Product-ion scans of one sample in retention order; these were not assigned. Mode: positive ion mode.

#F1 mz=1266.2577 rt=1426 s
536.0286:13 831.9870:12 931.0324:13 1009.2739:11 1039.1674:11 1044.2797:14 1103.3792:12 1104.1685:31 1127.0704:33 1143.2126:15 1159.1431:16 1169.4934:17 1175.9229:19 1178.0641:100 1178.9409:31 1204.1740:13 1206.0620:64 1207.1108:14 1208.1234:25 1208.9520:12 1214.5294:26 1215.2925:67 1222.0516:10 1230.4900:66 1231.3215:84 1233.2809:12 1248.0759:69 1249.1497:36

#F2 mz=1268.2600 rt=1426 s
517.3638:10 538.2333:9 791.0057:9 970.9157:8 1041.3833:8 1055.2847:14 1093.6589:8 1128.9081:13 1145.1415:10 1159.6064:15 1173.7505:9 1178.0629:9 1179.9697:20 1183.4395:10 1207.9391:30 1210.1061:18 1211.0070:8 1216.3580:20 1217.2883:100 1218.4960:15 1222.3260:8 1224.0018:17 1231.5100:13 1232.3353:24 1233.2587:80 1249.7949:28 1250.6003:18 1251.7246:11

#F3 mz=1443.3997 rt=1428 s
339.1768:12 355.1498:52 356.0947:22 357.3018:26 371.0748:11 429.1254:20 431.1489:19 445.1915:10 505.0467:14 577.0835:10 651.4713:10 711.8491:12 783.4512:11 864.9370:18 1002.2988:10 1007.5459:13 1058.6997:14 1270.4561:12 1321.3110:10 1337.0326:12 1342.2311:10 1356.1395:11 1357.2368:11 1359.1746:12 1391.6431:13 1407.1083:12 1408.1809:60 1409.2717:100

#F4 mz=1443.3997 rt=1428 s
341.1985:20 355.2360:71 356.1594:24 369.2551:10 371.1180:11 415.1216:20 429.1890:72 430.0223:22 446.2193:13 503.2597:39 504.0962:23 594.3179:9 874.1554:17 1038.3862:10 1207.1110:9 1280.1708:10 1355.1642:19 1367.6960:10 1383.5834:10 1390.3629:19 1405.4402:9 1406.6550:26 1407.7994:100 1408.5659:38 1411.2457:15 1425.1635:12 1426.0948:16 1426.9757:10

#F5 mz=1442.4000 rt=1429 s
325.0416:16 355.1120:54 403.2243:13 429.1495:46 445.1450:12 503.2088:29 519.2646:13 557.3833:11 756.9320:16 831.9877:12 1072.3654:11 1138.4548:19 1183.7799:11 1195.8757:12 1199.0073:13 1289.7073:13 1346.7239:14 1354.0632:100 1355.0087:24 1357.2963:14 1368.4215:13 1382.1183:18 1390.2441:15 1406.8949:90 1407.5988:49 1424.0649:27 1424.9595:42 1426.3822:11

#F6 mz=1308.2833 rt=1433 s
309.3760:6 796.8190:9 865.1059:8 999.1393:6 1002.9890:6 1013.2278:6 1086.9838:19 1099.3243:7 1106.9246:7 1133.0250:11 1136.4648:6 1147.1281:24 1187.7083:6 1205.1627:8 1219.1504:7 1220.1221:19 1221.1042:100 1222.3947:7 1227.7720:7 1235.5630:7 1249.0891:13 1251.2601:7 1263.7826:8 1266.8809:6 1271.8768:7 1274.3860:7 1290.9307:14 1291.9686:14

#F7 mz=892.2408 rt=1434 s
147.0654:5 149.0447:39 167.0552:8 207.0320:6 221.0841:56 223.0630:4 225.0426:36 239.0945:23 266.9989:7 281.0505:38 285.0091:27 295.1026:4 299.0612:42 326.9652:3 341.0174:63 344.9761:8 355.0694:100 359.0277:71 400.9844:16 415.0360:19 418.9949:7 429.0880:32 475.0025:4

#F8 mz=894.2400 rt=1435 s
149.0446:69 167.0550:12 221.0840:75 222.0841:17 225.0427:53 226.0420:12 239.0945:36 281.0505:43 282.0512:16 285.0089:33 299.0612:50 300.0621:18 301.0583:18 341.0174:62 342.0183:25 343.0157:31 355.0694:100 356.0699:45 357.0674:54 359.0276:76 360.0281:31 361.0257:41 400.9831:11 402.9811:12 415.0358:14 429.0877:26 430.0879:14 431.0858:19

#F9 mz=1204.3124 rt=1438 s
326.0589:12 341.0672:34 355.1393:48 356.0673:29 371.1737:38 372.1392:24 429.2614:32 430.2097:20 445.3907:25 446.1973:15 519.1885:22 669.3250:17 857.4434:13 902.9643:16 984.1146:13 1041.9056:14 1075.0697:15 1089.2440:13 1101.1066:13 1115.2970:15 1116.8870:100 1118.0077:69 1145.2472:16 1147.2924:12 1157.9126:13 1159.0469:13 1187.0630:32 1188.0704:30

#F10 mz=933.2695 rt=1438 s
116.0563:18 116.9809:22 149.0448:37 191.0872:20 221.0848:30 239.9812:20 283.2615:43 311.2938:100 416.1082:20 652.8297:20 669.9492:31 700.1882:23 755.3102:20 805.4147:22 810.3691:24 929.4669:22

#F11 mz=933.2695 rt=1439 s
221.1579:14 309.3713:17 547.0895:13 563.4031:14 624.4666:17 652.8064:15 703.5276:16 748.7000:15 749.5098:14 759.5832:18 762.9462:13 772.2560:37 803.7175:22 845.5163:38 846.2689:72 849.0017:15 849.7801:21 858.2117:15 873.5655:53 874.7334:46 875.8880:35 896.3157:14 898.8024:17 899.6292:30 906.9086:20 915.9711:92 916.8890:100 917.7982:20

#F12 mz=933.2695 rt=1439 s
149.0449:85 154.1195:29 155.8618:30 172.8754:27 191.1520:31 208.8012:32 221.0842:40 227.8149:27 239.0968:48 245.0817:31 283.2623:70 309.2791:81 311.2953:100 510.7333:34 539.8402:30 594.9351:68 668.9514:84 670.5031:44 676.9548:33 693.2875:25 823.4182:34 914.6473:83

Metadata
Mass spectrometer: LTQ Velos ETD
Run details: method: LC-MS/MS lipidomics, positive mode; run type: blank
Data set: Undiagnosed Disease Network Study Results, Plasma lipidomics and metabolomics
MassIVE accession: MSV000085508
